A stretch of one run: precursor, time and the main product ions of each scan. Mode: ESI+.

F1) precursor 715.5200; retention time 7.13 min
253.194	2
301.064	2
321.119	2
331.836	2
337.283	4
342.025	2
355.069	1
379.247	6
380.242	2
416.260	2
433.221	2
575.500	2
582.338	2
612.460	1
655.493	3
673.467	2
704.354	2
715.513	100

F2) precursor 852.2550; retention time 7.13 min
73.047	14
95.082	16
105.077	35
189.159	20
207.033	30
223.067	25
281.052	47
339.126	16
341.015	80
355.068	100
356.065	49
357.065	35
358.058	14
360.029	13
429.090	29
430.084	17
489.039	12
491.061	22

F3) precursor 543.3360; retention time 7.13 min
158.062	8
160.077	18
161.082	11
175.087	20
176.072	58
177.068	7
204.066	48
221.089	8
497.407	100
498.411	38
499.431	8
501.431	15
505.428	10
515.408	8
515.432	20
516.422	8
525.392	12
526.388	13

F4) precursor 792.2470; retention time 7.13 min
107.084	16
199.120	15
223.066	29
237.077	51
266.999	27
281.048	38
341.014	69
355.061	100
355.081	69
356.069	97
358.069	18
417.196	24
429.074	20
429.086	46
537.311	20
732.480	18
753.477	20
777.487	29

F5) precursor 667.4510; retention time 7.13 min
140.075	15
281.053	26
283.284	23
313.221	100
314.216	22
333.204	37
337.281	17
377.318	34
387.247	26
427.310	17
465.342	24
480.400	27
508.293	15
592.371	26
626.438	16
649.476	20
650.421	24
651.406	16

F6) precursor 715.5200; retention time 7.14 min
319.218	4
326.277	4
351.258	5
373.236	3
387.247	3
410.220	3
423.319	3
435.289	5
436.267	3
439.257	3
639.394	3
655.461	3
655.497	8
656.492	4
668.482	5
672.519	3
673.512	3
715.512	100

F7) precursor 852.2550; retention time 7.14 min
207.031	19
223.064	40
267.002	22
267.998	34
275.114	18
281.052	32
341.013	27
355.063	100
355.083	44
418.335	20
429.087	61
489.054	43
626.331	17
643.399	22
695.345	22
757.511	18
769.648	21
785.151	31

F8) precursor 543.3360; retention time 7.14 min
157.073	20
158.066	8
160.079	19
161.080	26
175.088	17
176.071	55
193.099	14
204.066	63
377.329	7
497.412	100
498.402	12
498.425	23
499.411	19
499.437	11
501.434	34
505.437	15
515.415	17
525.408	16

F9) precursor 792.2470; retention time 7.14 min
237.076	78
252.195	28
254.138	34
281.049	100
341.020	83
355.066	96
356.067	46
401.122	36
415.037	26
416.200	34
508.409	39
636.814	25
668.261	28
752.458	26
754.448	32
773.535	33
773.654	45
790.576	28

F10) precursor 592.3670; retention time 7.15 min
173.136	3
183.116	4
197.129	2
199.150	2
216.065	22
251.179	5
252.189	4
253.196	13
281.049	2
293.227	15
294.233	3
377.321	100
378.325	30
379.325	5

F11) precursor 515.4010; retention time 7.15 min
130.066	5
158.059	11
160.074	7
162.052	4
174.058	8
175.062	18
175.086	12
176.070	100
177.075	10
191.082	18
192.086	6
193.096	8
363.173	8
419.241	3
497.408	43
498.404	31
499.386	5
499.409	4

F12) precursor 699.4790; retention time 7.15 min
345.180	18
361.232	2
377.325	5
378.322	3
568.380	3
612.405	12
613.391	3
613.420	2
681.463	100
682.466	50
683.470	12
699.475	3

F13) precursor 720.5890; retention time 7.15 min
381.320	8
442.357	26
443.348	13
458.356	29
460.363	100
461.358	22
462.371	8
478.350	17
496.346	7
496.376	30
498.385	9
547.426	8
591.360	15

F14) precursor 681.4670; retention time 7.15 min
204.062	1
248.092	5
305.145	3
306.154	2
311.295	10
317.152	3
345.180	23
346.183	4
377.321	8
378.313	2
378.336	2
557.334	7
558.353	2
568.372	3
573.367	2
612.401	18
613.404	8
681.464	100

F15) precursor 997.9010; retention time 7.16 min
146.059	3
160.077	50
161.084	4
177.100	2
178.101	2
267.006	4
354.022	2
369.305	2
482.404	6
483.406	3
499.428	100
500.430	50
501.429	3
624.158	7
635.741	3
674.522	3
683.518	2
969.166	2

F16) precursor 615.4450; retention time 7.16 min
276.246	6
281.050	18
282.051	10
283.043	12
283.060	8
293.223	19
307.236	10
335.269	6
337.298	6
357.075	9
358.068	6
359.074	10
377.320	100
378.316	33
575.410	8
576.408	7
577.415	22
615.447	16

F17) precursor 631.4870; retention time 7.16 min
81.066	1
159.082	1
216.063	9
251.175	3
251.188	1
253.197	3
293.227	4
335.269	1
353.266	7
354.271	1
377.320	26
377.356	1
378.316	4
378.336	2
582.486	1
592.374	19
593.376	9
631.491	100

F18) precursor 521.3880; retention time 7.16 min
173.140	20
184.098	20
212.069	39
213.164	27
242.124	35
283.058	21
321.282	25
364.116	22
401.990	20
419.299	25
474.327	21
476.000	30
476.345	25
479.352	100
480.322	38
483.346	47
490.060	21
506.417	23

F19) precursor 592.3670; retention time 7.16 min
69.070	3
125.131	3
183.118	3
199.037	4
211.146	2
213.164	3
216.064	28
251.178	14
252.188	3
253.195	9
254.199	3
281.048	5
293.225	15
307.242	5
355.068	3
377.320	100
378.324	30
379.323	3

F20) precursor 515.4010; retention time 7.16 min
158.062	11
162.058	8
174.058	25
175.064	36
175.085	17
176.070	96
176.093	14
191.082	42
192.083	20
193.095	8
251.043	9
307.108	43
308.111	8
363.173	100
364.175	45
419.234	30
497.408	43
498.405	16

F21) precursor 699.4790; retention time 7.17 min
345.181	14
346.183	4
377.322	7
378.326	3
557.336	3
568.380	3
612.406	11
613.404	4
681.463	100
682.467	51
683.469	14
684.474	3
699.471	5

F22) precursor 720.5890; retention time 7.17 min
144.100	20
177.176	13
236.156	11
316.114	10
377.331	10
387.263	11
440.330	24
442.357	60
458.350	53
459.338	9
460.363	100
461.374	11
479.088	9
480.365	24
496.359	47
497.364	16
498.376	26
499.394	22

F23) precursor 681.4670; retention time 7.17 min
117.093	2
248.092	4
251.179	2
253.195	3
293.224	2
311.294	7
312.307	3
345.182	23
346.182	5
377.325	9
378.324	4
557.332	6
568.383	6
569.383	3
612.408	15
613.401	6
639.459	3
681.462	100

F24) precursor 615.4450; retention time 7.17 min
208.032	23
209.035	19
223.065	33
224.068	16
281.036	24
281.053	61
282.055	41
283.048	100
283.069	18
284.052	17
355.066	29
356.065	24
356.081	22
357.069	82
358.064	33
359.067	16
377.319	68
577.424	17

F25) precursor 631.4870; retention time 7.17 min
81.073	2
157.101	3
216.055	3
216.068	9
217.064	1
251.183	5
252.185	2
278.169	1
293.221	2
306.296	3
307.243	3
353.269	4
377.318	28
378.326	6
592.375	24
593.384	7
615.277	3
631.492	100

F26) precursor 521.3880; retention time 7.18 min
133.091	22
142.096	17
147.071	19
239.151	20
281.061	65
283.050	51
283.181	24
297.010	18
402.267	28
403.970	32
479.275	22
479.331	66
479.353	55
480.346	100
480.368	48
483.345	45
506.409	35
521.393	51

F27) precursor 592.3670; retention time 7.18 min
197.100	4
199.038	5
216.064	21
217.063	5
221.085	7
252.184	5
253.194	7
266.998	9
281.047	15
281.058	8
285.011	4
293.231	10
355.072	46
356.064	7
356.077	9
377.320	100
378.326	35
531.424	4

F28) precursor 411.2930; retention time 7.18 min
122.100	48
146.116	34
173.132	30
178.065	73
186.102	61
254.152	43
267.177	42
271.193	34
281.045	41
309.221	38
326.969	100
327.235	36
341.007	59
355.059	54
355.075	98
356.070	54
380.260	62
382.326	73

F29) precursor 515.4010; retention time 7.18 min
146.066	24
174.057	37
175.169	16
176.061	40
191.073	25
191.085	29
307.109	32
363.169	81
364.182	25
365.177	23
393.267	28
419.223	50
420.231	21
459.295	24
475.315	22
476.006	18
497.397	19
515.404	100

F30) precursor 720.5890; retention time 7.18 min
236.150	2
303.230	1
346.128	1
355.077	1
442.356	2
443.337	1
458.347	6
459.343	2
460.354	4
460.377	3
480.363	2
484.355	1
496.356	2
498.372	2
590.366	1
608.380	1
691.550	1
720.579	100

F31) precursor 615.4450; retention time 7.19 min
207.030	25
207.042	10
208.030	14
223.065	21
224.064	18
225.055	13
225.068	16
266.998	11
281.052	88
282.054	69
283.050	100
284.052	25
355.070	21
356.066	34
357.069	95
358.065	26
577.426	12
615.452	11

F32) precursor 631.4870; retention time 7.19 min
169.104	2
216.068	10
251.182	4
253.193	3
265.192	3
283.237	2
293.225	4
306.277	7
337.279	2
353.266	6
377.322	38
378.321	13
378.338	5
474.365	8
592.378	12
593.382	11
595.391	3
631.490	100

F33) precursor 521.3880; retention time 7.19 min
206.092	64
247.155	100
256.270	58
281.053	50
282.070	83
283.178	72
283.232	87
327.958	48
340.084	62
428.369	51
433.307	46
434.297	46
475.352	58
476.352	49
479.272	62
483.298	47
488.173	51
505.389	60

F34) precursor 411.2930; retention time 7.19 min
95.090	29
164.150	60
169.101	40
189.128	67
211.151	66
227.148	36
267.158	28
269.159	36
271.201	39
278.056	28
284.181	37
285.185	31
326.965	98
328.243	26
342.255	37
355.072	100
356.079	32
358.248	26

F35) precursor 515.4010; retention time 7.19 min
146.064	42
158.062	45
162.055	56
175.062	78
175.091	43
176.072	75
191.085	97
192.087	52
239.173	52
307.126	33
337.007	41
341.010	37
363.190	34
364.174	57
378.313	37
476.017	49
476.315	44
497.397	100

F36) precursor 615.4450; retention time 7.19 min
207.023	12
207.035	24
208.031	13
209.027	22
223.062	31
224.063	22
225.061	39
281.052	78
282.050	73
283.048	93
284.049	27
355.061	17
355.074	34
356.071	45
357.068	100
358.071	46
359.071	13
575.411	19

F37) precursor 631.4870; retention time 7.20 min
130.045	1
216.063	4
293.233	2
297.267	1
306.276	1
353.261	6
353.296	2
377.318	12
378.325	8
508.569	1
515.615	1
591.442	1
592.375	4
592.408	1
593.367	2
593.395	1
616.609	1
631.490	100

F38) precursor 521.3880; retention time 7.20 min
69.071	18
155.085	18
207.036	14
221.083	17
240.197	23
241.157	17
243.180	17
256.112	17
262.166	18
281.027	100
281.053	21
416.025	20
474.334	28
479.352	17
481.380	21
482.383	16
483.353	26
506.519	17

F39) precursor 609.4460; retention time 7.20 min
145.066	8
207.033	19
223.063	22
249.129	8
249.165	10
266.998	8
277.157	21
278.163	6
281.051	100
282.052	12
295.169	8
309.186	16
355.069	78
356.070	16
559.411	9
591.441	12
592.444	5
609.451	81

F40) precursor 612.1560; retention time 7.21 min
207.032	22
208.034	5
223.063	26
224.065	5
225.037	3
225.061	3
266.999	8
267.998	3
281.051	100
282.052	30
283.050	14
284.050	2
297.081	4
299.060	2
355.071	80
356.070	29
357.069	16
358.067	3

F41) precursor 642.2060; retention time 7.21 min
207.033	5
223.059	5
237.079	34
238.078	12
239.085	4
248.094	4
249.087	6
266.997	26
281.046	15
282.049	14
283.053	4
341.017	16
342.010	6
355.069	100
356.071	27
357.067	16
429.086	11
576.354	5

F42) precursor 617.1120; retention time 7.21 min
209.031	2
223.066	1
225.055	1
277.159	1
283.050	7
284.054	3
285.047	2
355.076	1
357.070	1
358.067	3
359.071	3
575.410	2
576.422	1
577.419	5
578.423	2
615.503	1
615.526	2
617.120	100

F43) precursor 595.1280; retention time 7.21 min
136.064	6
207.033	27
216.090	11
223.056	7
223.069	10
267.011	6
268.001	6
281.053	100
282.055	18
283.051	17
311.298	44
312.300	6
319.223	10
355.071	63
356.063	16
356.078	17
357.070	17
579.444	6

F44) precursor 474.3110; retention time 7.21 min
89.059	45
157.104	43
190.092	44
191.158	84
243.098	58
282.153	54
285.209	55
306.181	77
349.198	45
371.070	100
380.200	64
399.311	56
414.216	57
432.307	60
433.326	90
447.395	57
458.330	62
472.356	48

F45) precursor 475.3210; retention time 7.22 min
191.151	33
216.094	32
219.126	65
244.135	30
253.165	44
286.093	31
296.159	100
352.232	36
372.250	35
374.071	30
410.323	26
429.902	31
430.305	27
431.320	67
445.319	32
456.313	26
457.342	32
459.346	36

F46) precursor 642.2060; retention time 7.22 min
237.069	14
237.084	15
248.090	57
265.259	27
267.000	22
281.055	56
282.034	13
311.097	15
341.011	19
355.070	100
356.072	44
357.060	17
430.079	12
499.372	23
581.442	47
601.423	13
627.405	16
640.526	12

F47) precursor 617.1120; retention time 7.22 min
149.132	4
262.252	5
281.052	3
283.049	6
284.048	7
335.220	3
337.294	5
357.064	6
378.313	3
533.434	4
575.415	7
576.403	3
577.414	5
578.424	3
578.452	3
584.057	4
615.521	5
617.119	100

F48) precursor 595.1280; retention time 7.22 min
136.061	8
170.083	12
201.164	8
216.087	68
253.200	14
254.196	9
279.238	10
281.051	50
282.051	11
311.294	100
312.303	24
319.225	46
355.072	28
357.063	17
358.075	10
379.337	27
380.340	21
393.224	8

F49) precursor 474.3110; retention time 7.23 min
93.074	49
187.136	38
191.161	100
228.086	40
238.241	43
250.060	37
293.249	40
309.241	85
317.258	42
328.971	72
408.328	40
416.178	42
418.332	47
419.235	39
429.320	69
431.863	41
433.312	57
458.291	53

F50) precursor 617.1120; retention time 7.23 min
97.103	10
113.100	10
159.111	17
219.109	10
262.249	18
262.268	10
280.261	14
336.216	11
336.231	12
337.288	10
357.070	13
577.404	19
577.432	23
578.449	10
600.571	9
615.481	15
615.513	30
617.117	100

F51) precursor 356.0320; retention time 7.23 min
155.054	40
167.060	14
182.058	12
223.106	16
245.192	20
245.207	23
267.000	100
267.031	17
267.995	38
268.986	15
289.226	13
311.056	27
314.136	13
315.177	13
327.210	15
329.088	22
330.081	13
330.731	18

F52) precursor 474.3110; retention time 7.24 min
95.089	49
185.132	43
189.085	44
191.162	40
199.102	49
202.081	57
219.183	58
235.092	69
242.117	73
276.269	38
284.180	53
326.964	40
350.220	100
352.223	41
432.316	38
457.380	68
458.418	47
459.322	80

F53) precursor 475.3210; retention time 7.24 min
182.120	35
202.077	40
202.095	41
219.189	100
220.190	55
249.157	57
250.111	43
257.114	49
344.130	48
353.238	53
404.283	52
407.303	71
431.354	59
432.350	97
449.386	51
458.390	48
459.214	36
460.354	57

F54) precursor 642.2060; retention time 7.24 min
203.068	43
207.028	33
226.044	45
237.085	66
248.086	80
248.098	59
263.096	43
266.133	36
281.052	100
309.132	36
341.023	62
355.069	70
356.077	57
357.066	65
581.455	98
583.439	34
602.433	65
640.514	40

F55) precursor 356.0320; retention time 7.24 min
159.121	40
161.138	32
181.107	32
225.164	73
231.139	41
233.137	80
267.004	28
268.002	48
269.970	30
270.186	26
303.223	41
308.151	41
314.183	45
315.157	28
315.290	51
316.229	56
329.089	100
330.086	30

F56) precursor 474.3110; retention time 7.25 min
147.118	48
165.035	31
219.055	26
219.181	100
255.150	78
314.134	35
348.191	35
355.678	42
377.311	40
391.140	47
419.320	33
425.343	28
432.328	38
455.345	52
456.317	30
458.340	35
459.341	33
468.270	32

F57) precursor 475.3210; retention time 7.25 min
81.070	52
183.113	46
219.184	50
240.107	67
270.155	49
296.158	69
309.208	47
337.322	58
375.179	53
401.981	58
417.050	54
432.327	74
432.351	67
433.286	52
435.343	60
449.327	50
460.963	58
461.428	100

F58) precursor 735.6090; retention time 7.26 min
236.151	3
454.355	4
455.360	1
472.366	15
473.369	4
474.377	1
480.370	5
481.371	2
498.381	14
499.385	4
704.433	2
735.598	100

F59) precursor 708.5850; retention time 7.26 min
236.149	1
428.332	2
446.347	7
447.352	3
448.355	1
472.364	1
480.359	1
480.380	1
481.371	1
498.380	4
499.376	1
708.577	100

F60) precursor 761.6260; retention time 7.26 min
184.071	4
236.150	8
355.073	3
431.093	4
457.236	3
480.368	30
481.378	5
482.371	5
498.380	100
499.383	28
500.393	4
608.376	7
722.443	15
723.441	7
730.517	4

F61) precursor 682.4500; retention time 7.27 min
135.042	19
247.091	17
250.171	16
300.286	22
349.232	18
376.315	23
377.319	31
402.312	25
444.369	15
511.336	20
604.377	17
606.395	32
624.414	33
625.418	20
664.416	25
664.448	30
667.453	21
682.444	100

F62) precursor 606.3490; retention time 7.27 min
183.117	9
199.147	8
230.038	19
251.180	24
261.173	7
279.176	38
293.220	9
297.184	9
311.197	23
377.320	100
378.325	20
541.408	13
559.413	26
567.346	44
568.343	11
577.429	10
591.442	17
606.341	10

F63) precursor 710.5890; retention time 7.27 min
236.147	11
335.130	3
336.142	4
377.322	4
428.319	3
428.343	3
429.345	5
446.334	6
446.353	16
447.349	17
448.358	3
474.366	4
480.365	5
481.364	6
498.379	8
499.387	9
708.574	23
710.582	100

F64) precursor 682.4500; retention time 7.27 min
237.073	26
300.293	53
317.221	26
349.238	34
376.311	32
377.326	41
497.403	27
511.338	27
511.364	22
579.377	24
604.386	22
624.402	55
625.408	51
641.429	23
664.409	33
664.440	44
665.440	28
682.455	100

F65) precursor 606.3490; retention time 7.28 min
145.102	8
192.063	10
230.040	33
237.158	9
251.179	23
279.176	28
311.203	20
377.319	100
378.324	23
462.387	9
541.405	12
559.419	11
567.313	9
567.341	38
568.361	38
591.422	13
591.455	9
606.356	19

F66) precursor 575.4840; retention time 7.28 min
73.046	45
145.061	53
163.154	47
189.161	35
221.079	58
222.089	38
231.116	44
237.120	42
279.170	100
313.278	69
341.027	35
379.306	36
400.978	62
415.044	42
537.345	76
542.411	35
559.402	48
559.428	41

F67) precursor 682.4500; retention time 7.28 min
91.054	43
247.146	41
249.155	41
265.250	43
300.290	65
331.165	70
349.233	70
376.340	45
384.245	43
388.251	42
411.317	65
533.344	48
624.404	100
625.398	87
642.383	47
642.426	44
664.454	45
666.636	70

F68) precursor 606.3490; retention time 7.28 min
153.070	8
159.082	5
183.117	8
192.067	6
193.115	6
211.149	9
222.151	5
230.040	21
230.053	6
251.180	10
279.171	20
293.224	19
294.219	6
295.172	11
377.319	100
378.318	16
567.339	39
568.375	27

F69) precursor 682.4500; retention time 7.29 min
137.104	72
201.053	46
226.248	41
238.082	46
280.264	59
282.280	53
311.108	45
318.297	53
334.275	57
349.241	100
411.196	52
456.328	44
478.210	64
641.411	55
664.435	99
664.471	49
666.617	52
682.455	96

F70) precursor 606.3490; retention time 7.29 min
69.074	13
107.088	8
183.112	7
192.063	10
211.139	8
230.042	23
251.180	9
252.186	12
264.705	14
279.171	9
377.320	100
378.321	18
379.325	7
567.342	22
568.345	17
568.378	53
604.416	9
606.355	13

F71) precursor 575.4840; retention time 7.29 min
81.070	54
85.104	52
95.084	62
96.086	40
179.182	39
193.191	51
200.105	39
221.084	40
235.113	43
245.233	37
255.103	49
266.996	64
281.055	38
339.327	70
400.975	36
414.197	36
475.008	60
537.349	100

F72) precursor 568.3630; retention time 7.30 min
70.073	7
133.087	6
192.069	16
197.136	6
215.178	5
251.181	15
253.194	12
254.204	6
255.211	6
260.193	6
293.231	15
294.236	6
314.294	6
348.289	6
377.320	100
378.323	28
496.286	6
553.465	6

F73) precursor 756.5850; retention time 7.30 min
86.096	4
125.002	9
184.074	61
221.095	4
281.046	16
282.056	5
326.963	6
341.018	8
391.284	5
498.392	11
503.110	6
654.237	5
669.504	100
670.509	50
671.513	18
682.536	7
683.541	4
727.521	6

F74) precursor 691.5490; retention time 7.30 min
86.054	3
158.076	3
185.127	4
250.063	2
262.256	6
317.097	3
317.115	2
351.258	3
364.283	3
404.346	2
414.329	3
432.342	6
460.945	3
647.474	3
674.630	3
675.557	3
675.646	3
691.548	100

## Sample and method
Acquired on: Xevo TQ MS
Sample: run type: pooled QC
Study: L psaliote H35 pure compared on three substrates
